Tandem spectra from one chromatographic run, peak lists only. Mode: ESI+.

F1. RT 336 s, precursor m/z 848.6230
184.0719[498] 250.2526[153] 363.2930[74] 457.2082[66] 488.4749[93] 506.4862[621] 524.4991[101] 524.5137[65]
549.4677[89] 549.4940[119] 575.4978[96] 577.5133[79] 649.5228[883] 663.5380[212] 730.5378[999] 731.5173[105]
731.5367[123] 761.4384[329] 789.4929[64] 790.5256[67] 790.5901[72] 830.5983[834]

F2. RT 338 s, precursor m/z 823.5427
184.0719[17] 339.2895[198] 363.2900[19] 387.2920[107] 637.5150[55] 638.5203[660] 741.5293[15] 805.5347[17]
823.5329[999]

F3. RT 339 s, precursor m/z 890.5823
327.2902[37] 385.2710[112] 391.3210[162] 613.5184[999] 873.5505[219] 890.5769[257]

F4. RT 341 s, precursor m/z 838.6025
184.0727[102] 653.5417[24] 697.5137[42] 780.5533[999] 838.5973[346]

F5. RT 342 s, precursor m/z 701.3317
184.0730[999] 333.1526[21] 369.3520[149] 559.4655[27] 560.4798[797] 683.5474[59]

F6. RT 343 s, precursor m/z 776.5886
184.0728[182] 339.2890[251] 340.2931[252] 718.5378[999] 776.5787[653]

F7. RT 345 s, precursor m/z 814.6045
184.0724[132] 629.5385[38] 756.5541[999] 814.5988[358]

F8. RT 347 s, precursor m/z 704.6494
86.0977[41] 125.0002[106] 166.0629[20] 184.0731[999] 184.8560[31] 184.9627[70] 185.0755[437] 686.5673[229]
702.3314[94]

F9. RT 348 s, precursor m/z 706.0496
125.0002[37] 184.0733[999] 185.0763[286] 186.0777[129] 687.5730[38]

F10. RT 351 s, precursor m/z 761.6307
184.0719[265] 576.5045[173] 577.5191[45] 620.4724[58] 621.4937[27] 703.5711[999]

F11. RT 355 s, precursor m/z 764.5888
184.0733[178] 579.5235[30] 623.5015[261] 706.5366[999]

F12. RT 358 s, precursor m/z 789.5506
386.2782[20] 603.5400[36] 604.5363[283] 647.5011[80] 648.5057[999] 731.5387[29]

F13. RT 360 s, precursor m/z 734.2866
86.0979[23] 125.0001[54] 184.0731[999] 185.0761[463] 186.0775[208] 732.2128[67]

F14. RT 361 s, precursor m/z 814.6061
184.0731[75] 341.3034[40] 342.3058[46] 343.3066[26] 627.5394[139] 628.5377[191] 629.5395[999] 673.5024[27]
673.5349[26] 756.5497[591]

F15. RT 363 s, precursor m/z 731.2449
184.0732[999] 185.0770[158] 186.0821[22] 706.5932[37] 707.5940[26] 728.5829[58] 729.5722[23] 729.5971[21]

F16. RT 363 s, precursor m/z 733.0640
86.0983[31] 125.0005[69] 184.0734[999] 185.0759[111] 730.2142[27] 731.2097[22]

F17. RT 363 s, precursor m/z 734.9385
86.0984[20] 125.0004[41] 184.0739[999] 185.0769[327] 186.0782[141] 732.2101[32]

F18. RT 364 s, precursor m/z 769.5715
184.0738[999] 185.0757[152] 342.3057[81] 571.4664[55] 572.4721[149] 622.5173[52] 626.5146[303] 627.5146[104]
628.4916[110] 628.5259[495] 695.4419[122] 732.5427[375] 733.5482[197] 734.5616[169] 746.4564[76] 754.5268[209]
755.5278[228] 755.5607[254] 756.5285[184] 756.5610[38] 756.5859[38] 758.5430[38]

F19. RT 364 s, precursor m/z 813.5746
341.3041[56] 342.3080[53] 627.5338[114] 628.5374[999]

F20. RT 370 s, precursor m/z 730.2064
184.0728[999] 185.0756[64] 588.5009[61] 589.5052[162] 601.5288[25] 712.5586[38] 712.5907[38] 728.2794[23]

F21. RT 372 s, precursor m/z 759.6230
86.0977[45] 124.9998[107] 166.0628[22] 184.0726[999] 184.8560[41] 184.9617[67] 185.0751[395] 495.3277[22]
523.3593[25] 576.5061[29] 757.1512[186]

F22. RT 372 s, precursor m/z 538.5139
252.2695[63] 264.2672[724] 265.2619[33] 282.2723[22] 282.2827[142] 502.5058[75] 505.1147[45] 520.4783[30]
520.5083[999] 521.5493[61]

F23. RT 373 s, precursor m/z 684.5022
67.0600[32] 224.2441[59] 237.2199[115] 252.2682[63] 264.2694[422] 265.2752[255] 266.2720[129] 271.2347[155]
283.2800[184] 322.2073[53] 322.2200[352] 332.2962[72] 335.2668[36] 349.2632[56] 363.2860[999] 486.3017[120]
504.5042[156] 543.4614[127] 543.4832[362] 666.5013[26]

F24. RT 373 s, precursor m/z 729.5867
184.0729[268] 587.5018[75] 588.5060[969] 729.5817[999]

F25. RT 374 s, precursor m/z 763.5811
184.0730[79] 185.0757[32] 186.0769[40] 187.0809[17] 577.5182[11] 578.5245[107] 591.5339[12] 622.4895[15]
622.5176[7] 622.5378[7] 623.5024[307] 746.5723[24] 758.5656[10] 763.5831[999]

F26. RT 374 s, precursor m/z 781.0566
146.9828[162] 184.0723[214] 498.3003[32] 575.5038[209] 576.4827[26] 576.5063[60] 591.5371[107] 592.5388[78]
597.4820[823] 598.4899[436] 623.5231[87] 721.4784[999] 722.4811[497] 722.5439[27] 733.5674[39] 758.5673[210]
759.5598[82] 759.5894[43] 760.5844[63] 778.0731[45] 779.0589[32]

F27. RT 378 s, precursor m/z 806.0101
184.0718[681] 185.0779[40] 601.5146[54] 617.5507[21] 623.4944[313] 650.5148[55] 650.5427[24] 651.5303[23]
746.4803[27] 746.5671[56] 746.5948[22] 747.4782[135] 747.5071[163] 747.5698[999] 748.5482[26] 748.5811[61]
784.5731[377] 785.5833[250] 786.5741[55] 786.5956[130] 803.9714[21]

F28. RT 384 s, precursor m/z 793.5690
184.0731[32] 650.5225[210] 651.5242[204] 652.5290[999] 735.5728[52] 784.5822[34] 785.5907[32]

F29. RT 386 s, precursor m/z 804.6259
184.0722[160] 649.5159[81] 663.5370[27] 746.5657[999] 761.4465[49]

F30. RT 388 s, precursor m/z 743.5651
601.5179[106] 602.5220[999]

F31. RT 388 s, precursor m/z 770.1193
184.0729[107] 339.2933[56] 340.2888[77] 341.2958[73] 342.2986[30] 575.4949[21] 579.5467[40] 580.5348[135]
581.5389[130] 625.5301[28] 626.5218[233] 627.5225[307] 628.5278[999] 629.5294[543] 753.5573[27]

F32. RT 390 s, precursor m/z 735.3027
86.0976[40] 124.9999[97] 184.0728[999] 184.9619[38] 185.0753[351] 478.3315[22] 479.3327[26] 496.3397[32]
497.3429[44] 552.5065[22] 733.2279[117]

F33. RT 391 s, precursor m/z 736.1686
86.0980[25] 124.9998[58] 184.0729[999] 185.0760[364] 186.0775[111] 734.2266[32]

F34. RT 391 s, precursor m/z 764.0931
164.0111[25] 184.0737[462] 185.0766[207] 186.0790[138] 187.0756[23] 439.2200[27] 579.5409[933] 601.5161[98]
623.5044[999] 625.5096[49] 721.4573[72] 721.4943[116] 735.5919[52] 756.5349[23] 756.5703[23] 762.0963[39]
762.1370[23]

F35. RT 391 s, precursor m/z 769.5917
339.2893[29] 340.2923[45] 341.2964[34] 580.5347[155] 626.5222[238] 627.5262[210] 628.5294[999]

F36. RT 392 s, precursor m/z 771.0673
184.0732[999] 339.2879[187] 340.2899[143] 573.4968[127] 581.5268[117] 601.5160[213] 623.5040[99] 624.4870[147]
627.5214[369] 628.5220[320] 628.5494[133] 629.5336[839] 629.5695[126] 734.5732[808] 735.5613[350] 735.5928[134]
747.4985[149] 748.5046[97] 756.5568[962] 757.5519[748] 757.5807[211] 771.0760[127]

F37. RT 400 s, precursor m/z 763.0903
124.9996[45] 184.0730[999] 185.0759[343] 186.0771[167] 760.1574[23]

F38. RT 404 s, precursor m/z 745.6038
184.0739[372] 313.2743[40] 314.2749[47] 315.2830[29] 601.5158[29] 602.5197[213] 603.5239[189] 604.5276[999]

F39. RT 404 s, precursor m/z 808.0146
184.0726[388] 185.0774[53] 603.5391[41] 625.5147[248] 651.5452[42] 749.5082[287] 749.5416[55] 786.6053[848]
787.6046[999] 788.6071[606]

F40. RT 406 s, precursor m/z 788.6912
86.0978[30] 125.0002[80] 184.0732[999] 185.0759[557] 186.0778[319] 523.3566[32] 524.3608[31] 786.0913[150]

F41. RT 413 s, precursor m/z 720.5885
184.0735[197] 577.5198[60] 578.5207[90] 579.5260[586] 720.5825[999]

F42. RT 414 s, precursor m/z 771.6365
184.0735[53] 339.2913[26] 340.2934[50] 341.2954[42] 342.3020[25] 627.5363[22] 628.5372[252] 629.5417[218]
630.5445[999]

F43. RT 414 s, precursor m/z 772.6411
184.0734[240] 185.0760[25] 339.2908[30] 340.2922[42] 341.2965[40] 343.3062[20] 577.5197[39] 603.5311[121]
628.5333[51] 629.5428[426] 630.5451[249] 631.5456[999]

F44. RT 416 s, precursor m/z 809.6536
184.0724[255] 626.5157[7] 750.5055[11] 774.5958[8] 791.6500[7] 809.6501[999]

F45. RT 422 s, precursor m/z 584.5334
283.2263[37] 284.2293[70] 285.2389[62] 286.2472[41] 287.2490[24] 311.2584[280] 312.2613[527] 313.2643[350]
338.2775[36] 339.2866[65] 340.2933[88] 341.2951[83] 547.4736[26] 548.4790[38] 549.4789[999] 567.4886[97]

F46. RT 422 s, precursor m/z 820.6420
184.0729[174] 679.5638[999] 762.6000[962]

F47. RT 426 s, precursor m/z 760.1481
124.9995[28] 184.0728[999] 185.0756[72] 617.5468[27] 618.5505[119] 619.5514[171] 742.6284[23]

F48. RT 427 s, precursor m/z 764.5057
124.9997[41] 184.0725[999] 185.0758[461] 186.0772[209] 762.1639[84]

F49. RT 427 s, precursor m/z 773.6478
184.0724[122] 629.5491[26] 630.5513[242] 631.5532[203] 632.5570[999] 762.5991[28]

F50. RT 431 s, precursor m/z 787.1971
125.0000[23] 184.0733[999] 185.0760[162] 186.0775[36]

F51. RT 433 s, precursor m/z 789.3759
86.0980[42] 125.0003[95] 184.0730[999] 184.8563[30] 184.9625[52] 185.0753[313] 524.3693[38] 525.3741[46]
606.5541[26] 787.1002[185]

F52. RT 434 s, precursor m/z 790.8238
86.0978[30] 125.0002[75] 184.0730[999] 185.0759[544] 186.0777[304] 525.3754[27] 526.3752[27] 788.0991[135]

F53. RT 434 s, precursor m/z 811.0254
124.9998[21] 146.9816[25] 184.0731[999] 605.5508[59] 627.5332[155] 628.5298[46] 669.5715[22] 751.5231[193]
752.5195[58] 788.6202[61] 789.6241[90] 790.6234[39] 793.6597[53] 809.0741[22]

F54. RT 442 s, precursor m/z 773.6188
184.0731[230] 630.5527[55] 631.5624[157] 632.5665[999] 773.6109[554]

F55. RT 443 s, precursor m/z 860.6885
184.0740[101] 802.6328[999] 860.6796[244]

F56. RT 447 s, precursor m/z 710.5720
131.0869[73] 272.2434[95] 311.2361[118] 311.2914[66] 312.2390[109] 337.2744[363] 339.2860[267] 363.2873[318]
364.2935[641] 365.2945[405] 367.3174[96] 385.2736[399] 386.2767[649] 387.2768[417] 411.2861[76] 413.2999[106]
439.3287[74] 580.5026[127] 669.2483[75] 675.5230[411] 693.4819[66] 693.5391[999]

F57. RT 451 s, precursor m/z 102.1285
58.0694[30] 60.0480[849] 60.0843[208] 61.0716[23] 74.0961[17] 84.0849[24] 102.1296[999]

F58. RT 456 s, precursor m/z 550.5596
71.0843[14] 81.0702[17] 207.0345[24] 221.0817[32] 237.2237[32] 266.2834[226] 268.2939[92] 284.2899[114]
313.2693[29] 314.2709[15] 314.2936[15] 532.5460[255] 548.7405[36] 548.8595[48] 550.5521[999]

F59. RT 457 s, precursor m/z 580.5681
266.2791[32] 278.2832[495] 296.2950[64] 517.4628[34] 532.5432[28] 544.5377[49] 544.5612[38] 562.5522[999]
580.5645[271]

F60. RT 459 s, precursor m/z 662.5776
121.1043[28] 135.1158[29] 149.0243[60] 175.1465[28] 203.1795[58] 204.1859[57] 269.2244[57] 270.2294[77]
271.2430[29] 287.2379[76] 288.2399[139] 289.2439[82] 337.2716[75] 338.2783[75] 339.2871[605] 340.2925[794]
341.2954[516] 361.2762[71] 362.2762[164] 363.2819[158] 627.5259[502] 645.5341[999]

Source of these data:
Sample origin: Homo sapiens
Run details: treatment: BSA-oleate; genotype: PNPLA3 knockdown (shRNA); dose: 200 µM oleate for 24 h; material: HuH-7_Lok liver cell line cells; strain: HuH-7_Lok; medium: delipidated serum DMEM
Project: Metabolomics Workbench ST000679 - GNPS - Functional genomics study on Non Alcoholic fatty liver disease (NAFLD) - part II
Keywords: Metabolomics Workbench, ST000679, MS analysis
Repository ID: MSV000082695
